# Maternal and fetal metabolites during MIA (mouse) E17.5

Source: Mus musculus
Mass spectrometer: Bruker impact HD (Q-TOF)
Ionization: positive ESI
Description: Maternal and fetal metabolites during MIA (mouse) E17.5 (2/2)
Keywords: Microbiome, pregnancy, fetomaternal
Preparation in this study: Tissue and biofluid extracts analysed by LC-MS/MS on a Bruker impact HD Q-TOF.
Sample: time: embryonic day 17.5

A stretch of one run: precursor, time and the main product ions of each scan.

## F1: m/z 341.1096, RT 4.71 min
89.059 (5), 100.019 (6), 105.033 (7), 138.066 (5), 154.965 (9), 172.084 (5), 183.143 (6), 197.065 (5), 200.919 (7), 203.025 (5), 226.097 (6), 226.155 (6), 229.151 (6), 244.057 (8), 279.107 (8), 283.028 (9), 287.882 (6), 298.128 (6), 301.114 (5), 302.833 (7), 303.119 (8), 308.164 (6), 323.043 (6), 323.096 (14), 324.107 (9), 324.207 (8), 325.213 (6), 341.111 (100)

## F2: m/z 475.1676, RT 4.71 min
86.097 (6), 88.041 (4), 120.080 (3), 129.101 (3), 158.078 (2), 159.088 (2), 183.147 (4), 214.107 (2), 225.099 (5), 226.108 (3), 239.114 (9), 240.111 (4), 255.108 (2), 271.144 (5), 283.120 (6), 284.106 (3), 285.121 (14), 286.128 (3), 299.138 (47), 300.142 (23), 301.148 (8), 302.096 (9), 310.062 (2), 311.062 (2), 415.147 (5), 473.280 (3), 473.662 (5), 475.169 (100)

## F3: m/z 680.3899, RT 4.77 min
86.094 (38), 120.079 (40), 129.102 (99), 167.079 (27), 169.132 (36), 181.096 (23), 185.095 (33), 197.133 (31), 226.150 (26), 284.120 (29), 326.140 (24), 424.173 (24), 462.102 (25), 571.342 (21), 585.689 (21), 650.339 (21), 667.291 (21), 673.978 (21), 676.861 (21), 677.129 (40), 677.373 (38), 677.623 (21), 677.766 (25), 677.861 (22), 678.055 (26), 678.276 (26), 678.842 (22), 680.392 (100)

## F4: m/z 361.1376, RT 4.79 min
86.093 (14), 110.078 (11), 120.074 (11), 147.109 (6), 163.049 (8), 164.068 (7), 185.111 (11), 196.101 (10), 197.120 (8), 205.108 (8), 214.084 (7), 214.101 (7), 227.115 (15), 252.069 (7), 255.110 (15), 263.091 (7), 273.123 (37), 301.112 (24), 310.186 (8), 313.110 (11), 322.156 (7), 333.150 (13), 334.143 (9), 342.055 (18), 343.136 (7), 348.125 (7), 354.671 (8), 361.138 (100)

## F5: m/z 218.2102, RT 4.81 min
98.975 (10), 106.087 (12), 116.985 (8), 118.986 (6), 123.115 (7), 130.996 (5), 132.957 (10), 159.000 (10), 166.112 (5), 176.228 (9), 176.990 (7), 183.101 (7), 189.104 (11), 191.149 (10), 195.965 (7), 200.201 (7), 218.212 (100)

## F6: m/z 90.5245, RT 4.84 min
79.019 (12), 82.995 (6), 87.003 (100), 87.998 (15), 88.021 (9)

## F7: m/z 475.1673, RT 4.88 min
120.080 (43), 129.103 (61), 171.077 (23), 201.125 (18), 216.914 (15), 225.103 (22), 239.116 (28), 241.135 (45), 248.121 (17), 253.179 (16), 281.017 (18), 285.128 (24), 299.139 (87), 300.145 (96), 302.146 (24), 315.136 (50), 326.110 (19), 379.129 (20), 383.133 (23), 389.263 (17), 434.512 (17), 457.304 (29), 460.254 (17), 467.929 (16), 472.233 (29), 472.280 (31), 473.258 (17), 475.169 (100)

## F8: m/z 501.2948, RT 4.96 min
86.096 (100), 87.053 (23), 115.047 (16), 129.101 (26), 138.066 (19), 143.111 (11), 159.092 (24), 166.079 (13), 167.078 (14), 171.114 (14), 185.158 (11), 187.132 (14), 200.102 (11), 201.116 (11), 212.101 (22), 214.075 (17), 214.117 (54), 243.106 (11), 297.152 (17), 299.204 (19), 318.134 (12), 327.203 (23), 328.204 (12), 395.129 (14), 438.812 (14), 447.504 (11), 469.339 (14), 499.244 (14)

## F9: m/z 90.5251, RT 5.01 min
77.997 (7), 78.992 (11), 87.003 (100), 88.003 (24), 88.022 (13)

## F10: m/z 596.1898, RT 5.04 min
110.069 (4), 129.101 (6), 130.060 (4), 185.098 (3), 201.127 (5), 211.124 (4), 240.115 (4), 241.132 (6), 271.090 (3), 271.145 (7), 299.138 (100), 300.141 (22), 337.949 (4), 341.150 (5), 413.171 (5), 417.259 (3), 420.165 (7), 475.170 (66), 476.171 (9), 519.279 (3), 553.201 (5), 576.317 (4), 578.295 (4), 585.290 (3), 593.834 (3), 593.913 (5), 594.316 (4), 596.191 (4)

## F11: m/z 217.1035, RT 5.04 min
98.974 (7), 123.983 (10), 151.943 (20), 155.063 (12), 155.957 (10), 158.014 (13), 160.132 (11), 164.114 (11), 171.073 (9), 173.987 (12), 174.964 (9), 177.002 (6), 182.056 (7), 190.041 (9), 192.958 (13), 193.000 (12), 199.948 (12), 202.076 (9), 206.060 (13), 208.085 (12), 217.105 (100)

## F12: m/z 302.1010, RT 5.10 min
97.062 (13), 102.035 (11), 120.050 (12), 123.061 (11), 133.086 (13), 147.068 (14), 162.052 (15), 170.092 (11), 173.116 (16), 182.092 (14), 196.088 (18), 201.075 (14), 204.170 (15), 212.104 (12), 212.950 (14), 214.054 (11), 217.086 (15), 228.102 (25), 239.124 (13), 256.093 (68), 267.050 (15), 268.026 (16), 268.078 (12), 282.154 (11), 284.098 (21), 284.186 (17), 300.135 (35), 302.103 (100)
